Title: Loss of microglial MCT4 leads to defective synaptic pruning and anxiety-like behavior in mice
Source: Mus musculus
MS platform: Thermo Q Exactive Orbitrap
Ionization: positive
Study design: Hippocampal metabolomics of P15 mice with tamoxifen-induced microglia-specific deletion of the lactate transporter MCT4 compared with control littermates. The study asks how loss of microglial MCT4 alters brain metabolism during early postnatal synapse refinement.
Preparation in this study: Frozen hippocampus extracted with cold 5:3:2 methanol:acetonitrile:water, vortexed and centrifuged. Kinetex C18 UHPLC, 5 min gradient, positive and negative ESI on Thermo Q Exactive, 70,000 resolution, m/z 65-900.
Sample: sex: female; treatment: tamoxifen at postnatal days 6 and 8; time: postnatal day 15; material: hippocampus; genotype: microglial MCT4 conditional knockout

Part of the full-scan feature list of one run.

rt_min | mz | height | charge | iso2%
2.18 | 174.938 | 2.2e3 | - | -
2.18 | 81.988 | 2.2e3 | - | -
2.19 | 814.536 | 5.7e3 | 1 | -
2.19 | 84.731 | 4.9e3 | - | -
2.19 | 78.503 | 3.3e3 | - | -
2.20 | 84.508 | 4.7e4 | - | -
2.20 | 79.990 | 1.9e4 | - | -
2.20 | 84.284 | 5.4e3 | - | -
2.20 | 87.062 | 5.2e3 | - | -
2.20 | 186.186 | 4.9e3 | - | -
2.20 | 132.003 | 4.2e3 | - | -
2.20 | 90.177 | 4.0e3 | - | -
2.20 | 144.988 | 3.7e3 | - | -
2.20 | 155.994 | 3.6e3 | - | -
2.20 | 342.861 | 2.4e3 | - | -
2.20 | 87.510 | 2.4e3 | - | -
2.20 | 326.887 | 2.2e3 | - | -
2.20 | 866.529 | 2.2e3 | - | -
2.20 | 394.875 | 2.1e3 | - | -
2.21 | 281.190 | 5.0e3 | - | -
2.22 | 280.264 | 6.3e4 | 1 | -
2.23 | 140.082 | 9.2e4 | - | -
2.23 | 81.045 | 7.0e4 | - | -
2.23 | 113.071 | 6.0e4 | - | -
2.23 | 117.066 | 1.8e4 | - | -
2.23 | 179.093 | 1.8e4 | - | -
2.23 | 95.061 | 1.5e4 | - | -
2.23 | 75.055 | 8.2e3 | - | -
2.23 | 84.044 | 8.2e3 | - | -
2.24 | 144.982 | 4.7e5 | - | -
2.24 | 124.087 | 4.9e4 | - | -
2.24 | 71.061 | 1.9e4 | - | -
2.24 | 342.337 | 1.6e4 | - | -
2.24 | 267.172 | 1.5e4 | - | -
2.24 | 385.347 | 7.4e3 | - | -
2.24 | 849.560 | 4.2e3 | - | -
2.24 | 80.050 | 2.8e3 | - | -
2.24 | 367.337 | 2.5e3 | - | -
2.24 | 105.042 | 1.4e5 | - | -
2.24 | 74.071 | 3.0e4 | - | -
2.24 | 365.137 | 1.9e4 | - | -
2.24 | 122.925 | 1.7e4 | - | -
2.24 | 152.022 | 4.8e3 | - | -
2.24 | 87.399 | 3.9e3 | - | -
2.25 | 163.076 | 5.5e4 | - | -
2.25 | 296.259 | 5.4e4 | 1 | -
2.25 | 343.155 | 2.1e4 | - | -
2.25 | 200.201 | 9.7e3 | - | -
2.25 | 118.065 | 5.9e3 | - | -
2.25 | 318.241 | 4.8e3 | - | -
2.25 | 84.284 | 4.5e3 | - | -
2.25 | 81.505 | 4.3e3 | - | -
2.25 | 541.121 | 3.7e3 | 1 | -
2.25 | 279.232 | 2.8e3 | - | -
2.25 | 771.514 | 2.8e3 | - | -
2.25 | 539.164 | 2.0e3 | - | -
2.25 | 844.586 | 2.0e3 | - | -
2.27 | 84.064 | 4.8e4 | - | -
2.27 | 519.140 | 4.1e3 | - | -
2.28 | 111.522 | 2.1e3 | - | -
2.28 | 83.066 | 2.0e3 | - | -
2.29 | 226.217 | 1.7e4 | - | -
2.30 | 557.096 | 3.3e4 | 1 | 43
2.30 | 482.325 | 1.9e4 | 1 | -
2.30 | 536.166 | 1.9e4 | 1 | 43
2.30 | 118.123 | 4.5e3 | - | -
2.30 | 312.327 | 3.5e3 | - | -
2.30 | 87.399 | 3.4e3 | - | -
2.30 | 578.273 | 2.4e3 | - | -
2.30 | 105.043 | 1.2e5 | - | -
2.30 | 140.082 | 8.1e4 | - | -
2.30 | 71.061 | 2.4e4 | - | -
2.30 | 69.045 | 2.0e4 | - | -
2.30 | 321.316 | 1.6e4 | 1 | -
2.30 | 675.677 | 8.9e3 | - | -
2.30 | 738.508 | 8.3e3 | - | -
2.30 | 117.066 | 7.8e3 | - | -
2.30 | 237.661 | 7.7e3 | - | -
2.30 | 72.044 | 6.4e3 | - | -
2.30 | 84.584 | 4.6e3 | - | -
2.30 | 81.617 | 3.3e3 | - | -
2.30 | 303.305 | 2.9e3 | - | -
2.30 | 69.070 | 2.7e3 | - | -
2.30 | 550.629 | 2.4e3 | - | -
2.30 | 354.286 | 2.2e3 | - | -
2.30 | 744.554 | 2.0e3 | - | -
2.30 | 304.300 | 2.0e3 | - | -
2.30 | 433.767 | 1.9e3 | - | -
2.31 | 179.093 | 1.6e4 | - | -
2.31 | 282.280 | 2.3e3 | - | -
2.31 | 206.021 | 2.0e3 | - | -
2.32 | 112.520 | 2.1e3 | - | -
2.32 | 381.316 | 2.0e3 | - | -
2.33 | 89.507 | 1.5e4 | - | -
2.33 | 81.505 | 4.5e3 | - | -
2.33 | 110.520 | 3.8e3 | - | -
2.33 | 90.177 | 3.7e3 | - | -
2.33 | 410.848 | 2.6e3 | - | -
2.33 | 78.503 | 2.5e3 | - | -
2.34 | 74.071 | 5.7e4 | - | -
2.34 | 84.508 | 3.8e4 | - | -
2.34 | 398.327 | 4.7e3 | - | -
2.34 | 189.053 | 4.3e3 | - | -
2.34 | 84.284 | 4.1e3 | - | -
2.34 | 81.617 | 3.6e3 | - | -
2.34 | 158.964 | 2.1e3 | - | -
2.35 | 146.981 | 2.9e5 | - | -
2.35 | 105.042 | 2.0e5 | 1 | -
2.35 | 124.087 | 8.7e4 | - | -
2.35 | 114.066 | 6.0e4 | 1 | -
2.35 | 81.045 | 5.8e4 | - | -
2.35 | 113.071 | 5.5e4 | - | -
2.35 | 104.107 | 5.0e4 | - | -
2.35 | 79.990 | 2.8e4 | - | -
2.35 | 122.925 | 2.1e4 | - | -
2.35 | 86.097 | 1.9e4 | - | -
2.35 | 90.977 | 1.3e4 | - | -
2.35 | 367.336 | 1.0e4 | 1 | -
2.35 | 106.951 | 8.7e3 | - | -
2.35 | 117.066 | 7.8e3 | - | -
2.35 | 90.065 | 7.4e3 | - | -
2.35 | 152.022 | 6.9e3 | - | -
2.35 | 97.076 | 5.3e3 | - | -
2.35 | 283.264 | 5.2e3 | - | -
2.35 | 374.212 | 4.4e3 | - | -
2.35 | 87.399 | 3.9e3 | - | -
2.35 | 75.055 | 3.6e3 | - | -
2.35 | 102.055 | 3.5e3 | - | -
2.35 | 156.042 | 3.4e3 | - | -
2.35 | 81.988 | 2.8e3 | - | -
2.35 | 215.980 | 2.4e3 | - | -
2.35 | 90.055 | 2.2e3 | - | -
2.35 | 134.045 | 2.1e3 | - | -
2.35 | 87.510 | 2.1e3 | - | -
2.35 | 372.348 | 2.0e3 | - | -
2.35 | 109.076 | 2.0e3 | - | -
2.35 | 144.982 | 6.2e5 | - | -
2.35 | 298.274 | 2.8e4 | - | -
2.35 | 242.926 | 6.0e3 | - | -
2.35 | 145.979 | 5.5e3 | - | -
2.35 | 793.558 | 3.1e3 | - | -
2.35 | 174.938 | 2.6e3 | - | -
2.35 | 326.887 | 2.5e3 | - | -
2.35 | 840.555 | 2.0e3 | - | -
2.36 | 280.264 | 1.6e4 | 1 | -
2.36 | 414.254 | 2.2e3 | - | -
2.37 | 146.981 | 2.1e5 | - | -
2.37 | 305.269 | 9.6e3 | - | -
2.37 | 322.296 | 7.6e3 | - | -
2.37 | 327.251 | 5.4e3 | - | -
2.37 | 261.243 | 4.7e3 | - | -
2.37 | 90.177 | 3.5e3 | - | -
2.37 | 153.091 | 2.8e3 | - | -
2.37 | 788.550 | 2.2e3 | - | -
2.37 | 349.295 | 2.1e3 | - | -
2.38 | 84.057 | 1.5e4 | - | -
2.38 | 111.522 | 2.8e3 | - | -
2.38 | 109.524 | 2.3e3 | - | -
2.39 | 120.056 | 4.0e3 | - | -
2.39 | 166.098 | 2.5e3 | - | -
2.39 | 148.087 | 2.4e3 | - | -
2.40 | 327.272 | 6.4e3 | - | -
2.40 | 135.080 | 1.8e3 | - | -
2.41 | 522.356 | 1.3e4 | - | -
2.41 | 89.507 | 1.2e4 | - | -
2.41 | 84.284 | 4.7e3 | - | -
2.41 | 109.101 | 2.7e3 | - | -
2.41 | 89.841 | 2.4e3 | - | -
2.41 | 146.981 | 2.6e5 | - | -
2.41 | 172.134 | 9.3e3 | - | -
2.41 | 126.022 | 7.4e3 | - | -
2.41 | 739.510 | 4.4e3 | - | -
2.41 | 78.503 | 2.6e3 | - | -
2.41 | 87.510 | 1.9e3 | - | -
2.42 | 526.293 | 5.3e4 | 1 | 6
2.42 | 132.035 | 3.9e3 | - | -
2.42 | 68.993 | 2.2e3 | - | -
2.44 | 431.756 | 2.6e3 | - | -
2.44 | 430.269 | 1.8e3 | - | -
2.45 | 126.022 | 7.3e3 | - | -
2.45 | 523.360 | 5.1e3 | - | -
2.45 | 111.522 | 2.7e3 | - | -
2.46 | 554.288 | 1.1e5 | 1 | 7
2.46 | 817.558 | 1.3e4 | 1 | -
2.46 | 90.065 | 1.1e4 | - | -
2.46 | 81.505 | 6.4e3 | - | -
2.46 | 84.731 | 5.8e3 | - | -
2.46 | 87.062 | 5.5e3 | - | -
2.46 | 81.617 | 4.4e3 | - | -
2.46 | 89.841 | 3.4e3 | - | -
2.46 | 78.503 | 3.4e3 | - | -
2.46 | 92.732 | 3.2e3 | - | -
2.46 | 282.280 | 3.0e3 | - | -
2.46 | 576.271 | 2.9e3 | - | -
2.46 | 87.510 | 2.6e3 | - | -
2.46 | 87.174 | 2.4e3 | - | -
2.46 | 760.678 | 2.1e3 | - | -
2.46 | 760.493 | 2.0e3 | - | -
2.46 | 744.552 | 1.9e3 | - | -
2.47 | 228.233 | 7.5e4 | - | -
